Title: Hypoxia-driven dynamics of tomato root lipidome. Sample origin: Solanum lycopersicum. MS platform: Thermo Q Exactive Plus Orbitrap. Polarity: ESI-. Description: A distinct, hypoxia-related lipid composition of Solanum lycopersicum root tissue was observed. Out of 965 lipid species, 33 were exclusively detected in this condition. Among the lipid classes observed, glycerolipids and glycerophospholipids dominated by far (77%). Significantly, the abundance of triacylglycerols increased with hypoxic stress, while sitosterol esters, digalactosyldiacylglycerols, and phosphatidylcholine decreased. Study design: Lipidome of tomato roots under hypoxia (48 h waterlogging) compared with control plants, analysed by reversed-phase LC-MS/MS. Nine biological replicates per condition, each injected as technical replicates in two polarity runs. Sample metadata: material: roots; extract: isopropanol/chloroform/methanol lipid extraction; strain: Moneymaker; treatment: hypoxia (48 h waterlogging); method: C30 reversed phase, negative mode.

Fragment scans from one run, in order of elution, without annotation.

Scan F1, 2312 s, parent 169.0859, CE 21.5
71.0488   13, 85.8758   10, 94.9842   8, 125.0958   100, 169.0859   36

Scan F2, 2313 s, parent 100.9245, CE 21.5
99.9243   33, 100.9014   1, 100.9245   41, 100.9321   100, 100.9589   1, 100.9660   1

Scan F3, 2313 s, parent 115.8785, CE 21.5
69.5441   32, 99.9243   100

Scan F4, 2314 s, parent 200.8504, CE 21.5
99.9242   100

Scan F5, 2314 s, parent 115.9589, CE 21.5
99.9243   100, 115.9597   6

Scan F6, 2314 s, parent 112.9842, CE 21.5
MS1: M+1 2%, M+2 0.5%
68.9942   100, 112.9842   10

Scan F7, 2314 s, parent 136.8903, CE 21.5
55.0162   2, 55.0582   2, 93.0329   8, 93.0442   3, 136.8905   100

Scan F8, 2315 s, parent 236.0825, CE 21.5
65.0759   13, 91.9299   31, 103.9187   23, 108.8943   11, 109.0231   12, 162.8919   18, 174.0088   34, 176.0241   85,
178.0400   100, 203.9403   54, 204.9393   46, 236.0816   30

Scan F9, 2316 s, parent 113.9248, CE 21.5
68.9942   11, 69.9975   10, 97.9298   11, 113.9248   100

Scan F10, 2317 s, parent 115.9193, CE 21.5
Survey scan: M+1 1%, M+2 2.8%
70.5020   2, 99.9243   11, 115.9193   100

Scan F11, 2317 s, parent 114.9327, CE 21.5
52.0813   1, 68.9941   3, 97.9299   8, 99.9243   46, 114.9327   100

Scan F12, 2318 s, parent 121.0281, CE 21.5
55.8238   7, 70.9896   39, 77.2250   7, 105.2256   7, 121.0281   100

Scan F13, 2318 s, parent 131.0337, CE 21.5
55.9025   5, 84.9118   5, 87.0436   13, 98.9377   8, 99.9242   60, 113.9248   100, 131.0341   5

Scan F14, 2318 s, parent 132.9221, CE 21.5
100.9321   8, 115.9193   100, 116.9195   5, 132.9221   22

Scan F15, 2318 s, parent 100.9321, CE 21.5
69.9482   5, 100.9321   100

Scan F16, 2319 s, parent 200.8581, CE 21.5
99.9242   8, 200.8584   100

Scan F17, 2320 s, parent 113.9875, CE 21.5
65.0416   8, 68.9941   74, 69.9976   80, 70.9545   35, 97.9297   100, 113.9874   13

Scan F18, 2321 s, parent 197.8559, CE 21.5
55.4230   5, 69.7025   65, 97.2672   7, 146.4062   5, 191.7703   5, 197.8557   100

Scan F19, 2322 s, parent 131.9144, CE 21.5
69.9591   5, 69.9635   3, 99.9243   13, 100.9324   5, 115.9193   100

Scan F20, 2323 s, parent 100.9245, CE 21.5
99.9243   36, 100.8975   1, 100.9245   42, 100.9321   100, 100.9636   1

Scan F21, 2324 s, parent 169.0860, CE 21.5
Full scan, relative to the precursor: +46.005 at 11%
51.1530   8, 53.3404   11, 71.0485   11, 71.1288   12, 71.1340   27, 71.1372   15, 108.4239   8, 125.0958   100,
165.7703   10, 169.0859   31

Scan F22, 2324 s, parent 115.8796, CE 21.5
99.9243   100, 115.8769   6

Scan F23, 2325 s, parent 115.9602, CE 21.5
99.9243   100, 115.9611   6

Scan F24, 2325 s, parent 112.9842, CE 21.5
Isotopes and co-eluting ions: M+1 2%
68.9942   100, 112.9842   10

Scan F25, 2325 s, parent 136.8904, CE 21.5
93.0330   8, 93.0445   4, 117.8507   3, 136.8904   100

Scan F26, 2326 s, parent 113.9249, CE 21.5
60.0833   1, 68.9942   13, 69.9975   13, 72.9978   1, 82.0707   1, 97.9298   12, 113.9248   100

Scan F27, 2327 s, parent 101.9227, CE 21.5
99.9243   100, 101.9226   60

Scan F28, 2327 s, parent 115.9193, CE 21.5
99.9243   10, 115.9193   100

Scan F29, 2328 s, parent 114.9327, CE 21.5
66.0138   2, 68.9940   3, 97.9298   10, 99.9242   65, 114.9326   100

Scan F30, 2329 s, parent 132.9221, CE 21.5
100.9322   7, 115.9193   100, 116.9195   5, 132.9221   21

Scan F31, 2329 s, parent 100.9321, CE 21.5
99.9243   36, 100.8974   1, 100.9028   1, 100.9245   43, 100.9321   100, 100.9639   1

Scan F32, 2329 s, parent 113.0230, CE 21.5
68.9942   100

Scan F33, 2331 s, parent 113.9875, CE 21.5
68.9942   96, 69.9975   100, 87.0590   9, 97.9298   95, 113.9880   15

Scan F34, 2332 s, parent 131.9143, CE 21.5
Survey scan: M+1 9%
71.0236   5, 99.9243   13, 100.9320   4, 115.9193   100

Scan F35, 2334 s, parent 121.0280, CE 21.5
71.1285   8, 71.1337   22, 71.1370   13, 121.0280   100

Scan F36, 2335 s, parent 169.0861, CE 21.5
71.0485   14, 75.0370   8, 76.9433   9, 125.0958   100, 169.0859   36

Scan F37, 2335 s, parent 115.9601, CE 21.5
99.9243   100, 115.9615   6

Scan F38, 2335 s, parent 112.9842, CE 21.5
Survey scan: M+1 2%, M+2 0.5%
68.9942   100, 112.9841   10

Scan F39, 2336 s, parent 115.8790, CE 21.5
99.9243   100

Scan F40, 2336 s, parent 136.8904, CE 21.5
69.9544   30, 93.0330   9, 93.0442   3, 136.8905   100

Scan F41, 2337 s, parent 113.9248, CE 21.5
68.9942   13, 69.9976   12, 97.9298   8, 113.9248   100

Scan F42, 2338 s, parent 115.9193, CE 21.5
70.5025   3, 99.9242   11, 115.9193   100

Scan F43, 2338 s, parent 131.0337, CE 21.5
71.1008   28, 85.0649   6, 87.0436   20, 99.9243   52, 113.9249   100, 131.0335   15

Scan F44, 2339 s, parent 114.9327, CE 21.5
53.9769   2, 68.9942   4, 97.9299   11, 99.9243   61, 114.9327   100

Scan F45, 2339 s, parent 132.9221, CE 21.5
100.9321   8, 115.9193   100, 116.9197   5, 132.9221   22

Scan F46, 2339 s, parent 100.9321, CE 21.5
69.9468   5, 83.9291   1, 100.9321   100

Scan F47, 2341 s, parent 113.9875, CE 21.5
68.9942   92, 69.9975   100, 77.0781   7, 97.9298   66, 113.9876   20

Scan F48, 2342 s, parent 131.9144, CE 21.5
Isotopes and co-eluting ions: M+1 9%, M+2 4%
70.9535   5, 99.9243   14, 100.9320   6, 115.9193   100

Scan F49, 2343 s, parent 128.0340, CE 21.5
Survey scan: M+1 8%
53.3081   6, 53.6674   7, 57.7806   7, 64.3220   8, 69.7428   100, 97.2661   9, 115.3918   7, 128.0340   42

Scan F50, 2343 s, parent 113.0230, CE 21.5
68.9942   100

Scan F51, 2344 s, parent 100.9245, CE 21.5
52.8998   1, 100.9245   100

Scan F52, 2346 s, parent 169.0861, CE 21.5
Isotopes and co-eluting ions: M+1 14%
65.5835   8, 71.1288   15, 71.1305   16, 71.1345   23, 125.0958   100, 169.0860   38

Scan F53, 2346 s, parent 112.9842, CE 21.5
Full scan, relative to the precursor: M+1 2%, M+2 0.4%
68.9942   100, 112.9842   10

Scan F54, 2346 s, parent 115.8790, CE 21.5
71.1314   10, 99.9243   100, 115.8788   7

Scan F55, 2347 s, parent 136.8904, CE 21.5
52.0241   2, 55.9625   2, 80.0167   2, 93.0330   6, 93.0444   4, 136.8905   100

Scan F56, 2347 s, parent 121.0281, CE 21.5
50.5777   5, 51.5362   5, 70.3718   32, 121.0282   100

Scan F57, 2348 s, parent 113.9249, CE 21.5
51.0638   1, 68.9942   17, 69.9976   15, 90.9282   1, 97.9298   8, 113.9249   100

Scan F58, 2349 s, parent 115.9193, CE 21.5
70.5038   2, 99.9243   10, 115.9193   100

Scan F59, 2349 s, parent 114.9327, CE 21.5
68.9941   7, 71.1017   9, 86.0562   2, 97.9297   9, 99.9243   70, 114.9326   100

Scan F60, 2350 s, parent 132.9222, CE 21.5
100.9321   6, 115.9193   100, 116.9195   4, 132.9222   20

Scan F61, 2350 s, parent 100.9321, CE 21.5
70.1306   2, 70.1349   2, 100.9321   100

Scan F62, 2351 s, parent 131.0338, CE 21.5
58.9583   5, 60.0284   6, 73.9164   5, 85.0643   7, 87.0437   18, 99.9244   60, 113.9248   100, 131.0340   11

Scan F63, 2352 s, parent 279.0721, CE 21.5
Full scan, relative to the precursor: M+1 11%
65.8820   22, 129.0181   100, 142.9276   21
